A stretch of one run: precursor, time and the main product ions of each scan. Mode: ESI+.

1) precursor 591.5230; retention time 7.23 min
**++++, > 50 %** 311.321 315.228 316.236 351.280
**+++, 15–50 %** 165.053 182.156 191.104 196.145 223.191 244.180 254.147 300.270 321.246 325.201 365.277 452.378 459.906 493.430

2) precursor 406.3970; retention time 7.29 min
**++++, > 50 %** 201.052 311.257 388.279 404.306
**+++, 15–50 %** 155.001 195.067 201.188 213.165 226.784 271.103 314.249 316.220 317.228 357.984 359.211 366.177 389.191 389.223

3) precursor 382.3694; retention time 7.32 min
**++++, > 50 %** 352.281
**+++, 15–50 %** 146.115 161.128 278.249 279.251 312.258 353.285
**++, 4–15 %** 145.058 175.060 177.048 189.162 207.169 255.168 265.226 286.963 305.139 306.243 323.174

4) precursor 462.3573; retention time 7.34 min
**++++, > 50 %** 207.097 211.089 254.114 291.162 309.173 310.177 311.254 403.230 460.225 460.263 460.298
**+++, 15–50 %** 121.104 275.199 338.739 363.247 459.237 459.301 460.781

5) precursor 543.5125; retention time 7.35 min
**++++, > 50 %** 291.162 309.171
**+++, 15–50 %** 292.165 310.177
**++, 4–15 %** 260.149 275.185 276.179 293.201 295.157 297.189 308.975 325.845 327.225 416.219 469.324 489.114 540.349 540.420

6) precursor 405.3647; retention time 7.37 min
**++++, > 50 %** 115.011 159.001 276.197 291.162 325.269 387.247 388.247
**+++, 15–50 %** 124.077 176.109 217.199 223.135 271.174 276.143 297.194 303.250 309.166 389.242 403.210

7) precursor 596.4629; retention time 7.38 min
**++++, > 50 %** 311.253
**++, 4–15 %** 291.157 312.254 322.190 325.268 338.215 343.215 351.200 353.216 567.281 580.263 593.463
**+, ≤ 4 %** 147.081 277.183 297.242 327.266 399.196 594.349

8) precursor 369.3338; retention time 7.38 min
**++++, > 50 %** 189.087 201.120 291.162 321.255 342.176 367.280
**+++, 15–50 %** 98.974 109.099 111.081 114.095 129.113 135.083 149.096 184.160 241.108 263.191 291.203 367.222

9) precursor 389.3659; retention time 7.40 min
**++++, > 50 %** 179.065 311.254 387.254
**+++, 15–50 %** 93.062 116.057 137.131 147.977 178.098 184.176 189.100 212.108 288.191 290.212 312.251 313.257 321.123 346.245 353.168

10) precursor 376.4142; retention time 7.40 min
**++++, > 50 %** 291.160 311.258
**+++, 15–50 %** 104.897 115.956 136.077 143.096 161.093 167.944 188.111 278.112 292.159 297.176 303.056 303.264 309.168 315.216 333.226 337.227

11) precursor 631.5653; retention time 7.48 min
**++++, > 50 %** 325.268 327.195
**+++, 15–50 %** 326.272 328.196
**++, 4–15 %** 297.177 311.252 327.277 629.355
**+, ≤ 4 %** 291.162 329.190 331.163 331.216 333.251 345.208 348.279 388.696 463.191 477.256

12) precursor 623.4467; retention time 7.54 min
**++++, > 50 %** 325.267
**+++, 15–50 %** 561.244 621.369
**++, 4–15 %** 165.088 179.072 235.150 294.247 304.335 311.255 319.153 321.251 325.158 326.274 339.284 348.288 363.240 384.221 388.174

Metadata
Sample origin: Cyanobacteria
Instrument: maXis
Preparation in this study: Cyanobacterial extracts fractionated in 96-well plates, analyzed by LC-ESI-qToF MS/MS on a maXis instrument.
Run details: method: LC-ESI-qToF MS/MS, maXis
Study: Cyanobacteria
